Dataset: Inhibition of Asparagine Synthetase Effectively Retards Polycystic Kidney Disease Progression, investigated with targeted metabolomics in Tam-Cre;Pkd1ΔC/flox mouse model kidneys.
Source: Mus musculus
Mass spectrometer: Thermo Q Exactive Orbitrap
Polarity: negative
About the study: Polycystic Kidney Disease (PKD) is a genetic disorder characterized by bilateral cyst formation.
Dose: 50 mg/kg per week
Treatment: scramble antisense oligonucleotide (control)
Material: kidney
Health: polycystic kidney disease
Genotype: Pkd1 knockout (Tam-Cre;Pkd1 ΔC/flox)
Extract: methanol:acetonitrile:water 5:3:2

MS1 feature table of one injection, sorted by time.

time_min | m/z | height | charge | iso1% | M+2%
3.06 | 730.628 | 4.9e5 | - | - | -
3.06 | 337.236 | 1.6e5 | - | - | -
3.06 | 877.508 | 1.1e5 | - | - | -
3.06 | 588.342 | 7.9e4 | - | - | -
3.06 | 341.196 | 7.8e4 | - | - | -
3.07 | 161.914 | 4.8e5 | - | - | -
3.07 | 160.937 | 3.7e5 | - | - | -
3.07 | 355.158 | 2.7e5 | - | - | -
3.07 | 589.336 | 1.1e5 | - | - | -
3.07 | 138.890 | 6.7e4 | - | - | -
3.07 | 291.210 | 3.1e5 | - | - | -
3.07 | 429.213 | 3.0e5 | - | - | -
3.07 | 393.296 | 1.7e5 | - | - | -
3.07 | 243.087 | 1.3e5 | - | - | -
3.07 | 315.254 | 1.2e5 | - | - | -
3.07 | 293.207 | 1.1e5 | - | - | -
3.07 | 72.993 | 9.9e4 | - | - | -
3.07 | 371.138 | 7.2e4 | - | - | -
3.07 | 397.254 | 6.3e4 | - | - | -
3.08 | 65.059 | 6.7e5 | - | - | -
3.08 | 135.895 | 6.6e5 | - | - | -
3.08 | 561.438 | 6.1e5 | 1 | 33 | -
3.08 | 495.318 | 3.3e5 | - | - | -
3.08 | 65.170 | 2.4e5 | - | - | -
3.08 | 613.560 | 2.0e5 | 1 | 59 | -
3.08 | 731.629 | 1.9e5 | - | - | -
3.08 | 789.592 | 1.7e5 | - | - | -
3.08 | 441.263 | 1.5e5 | - | - | -
3.08 | 317.251 | 1.4e5 | - | - | -
3.08 | 487.268 | 1.2e5 | - | - | -
3.08 | 421.148 | 9.4e4 | - | - | -
3.08 | 395.293 | 9.1e4 | - | - | -
3.08 | 194.049 | 8.4e4 | - | - | -
3.08 | 740.523 | 8.3e4 | - | - | -
3.08 | 313.165 | 8.2e4 | - | - | -
3.08 | 596.348 | 8.0e4 | - | - | -
3.08 | 512.290 | 6.7e4 | - | - | -
3.08 | 137.892 | 2.6e5 | - | - | -
3.08 | 588.528 | 1.3e5 | - | - | -
3.08 | 227.093 | 9.9e4 | - | - | -
3.08 | 175.061 | 8.6e4 | - | - | -
3.08 | 199.061 | 7.5e4 | - | - | -
3.08 | 323.220 | 7.4e4 | - | - | -
3.08 | 133.992 | 6.4e4 | - | - | -
3.09 | 196.028 | 8.0e4 | - | - | -
3.09 | 342.173 | 7.4e4 | - | - | -
3.09 | 299.259 | 5.6e5 | 1 | 21 | -
3.09 | 629.555 | 8.5e4 | - | - | -
3.10 | 537.489 | 1.3e5 | - | - | -
3.10 | 97.328 | 9.9e4 | - | - | -
3.10 | 221.082 | 1.0e5 | - | - | -
3.10 | 521.334 | 1.0e5 | - | - | -
3.10 | 899.494 | 7.6e4 | - | - | -
3.10 | 261.985 | 7.2e4 | - | - | -
3.10 | 70.312 | 6.9e4 | - | - | -
3.11 | 317.225 | 2.3e5 | - | - | -
3.11 | 259.082 | 7.1e4 | - | - | -
3.11 | 363.252 | 7.1e4 | - | - | -
3.11 | 855.594 | 7.1e4 | - | - | -
3.11 | 97.931 | 6.3e4 | - | - | -
3.11 | 128.035 | 6.3e4 | - | - | -
3.11 | 563.505 | 2.9e5 | 1 | 36 | -
3.11 | 327.254 | 2.8e5 | - | - | -
3.11 | 587.453 | 2.3e5 | 1 | 49 | -
3.12 | 377.236 | 6.6e5 | 1 | 21 | -
3.12 | 443.356 | 4.8e5 | 1 | 24 | -
3.12 | 755.641 | 3.9e5 | 1 | 59 | 18
3.12 | 67.950 | 1.9e5 | - | - | -
3.12 | 534.355 | 1.1e5 | - | - | -
3.12 | 639.575 | 8.3e4 | - | - | -
3.12 | 68.061 | 6.3e4 | - | - | -
3.12 | 889.572 | 1.8e5 | - | - | -
3.12 | 319.222 | 1.5e5 | - | - | -
3.12 | 243.124 | 1.0e5 | - | - | -
3.12 | 126.936 | 7.7e4 | - | - | -
3.12 | 287.114 | 6.3e4 | - | - | -
3.13 | 171.048 | 7.3e4 | - | - | -
3.13 | 227.015 | 6.9e4 | - | - | -
3.13 | 655.570 | 7.1e4 | - | - | -
3.14 | 325.275 | 6.0e5 | 1 | 19 | -
3.14 | 97.328 | 1.2e5 | - | - | -
3.14 | 375.278 | 1.1e5 | - | - | -
3.14 | 786.529 | 7.4e4 | - | - | -
3.14 | 240.081 | 6.7e4 | - | - | -
3.14 | 83.025 | 3.7e5 | - | - | -
3.14 | 535.403 | 2.2e5 | - | - | -
3.14 | 392.318 | 1.3e5 | - | - | -
3.14 | 521.397 | 9.5e4 | - | - | -
3.14 | 539.326 | 8.4e4 | - | - | -
3.14 | 82.954 | 8.0e4 | - | - | -
3.14 | 687.579 | 7.6e4 | - | - | -
3.15 | 389.326 | 2.6e5 | - | - | -
3.15 | 363.327 | 1.2e5 | - | - | -
3.15 | 369.259 | 1.1e5 | - | - | -
3.15 | 127.040 | 9.5e4 | - | - | -
3.15 | 375.309 | 8.9e4 | - | - | -
3.15 | 161.046 | 7.2e4 | - | - | -
3.15 | 137.987 | 6.9e4 | - | - | -
3.15 | 487.205 | 1.3e5 | - | - | -
3.15 | 404.328 | 1.0e5 | - | - | -
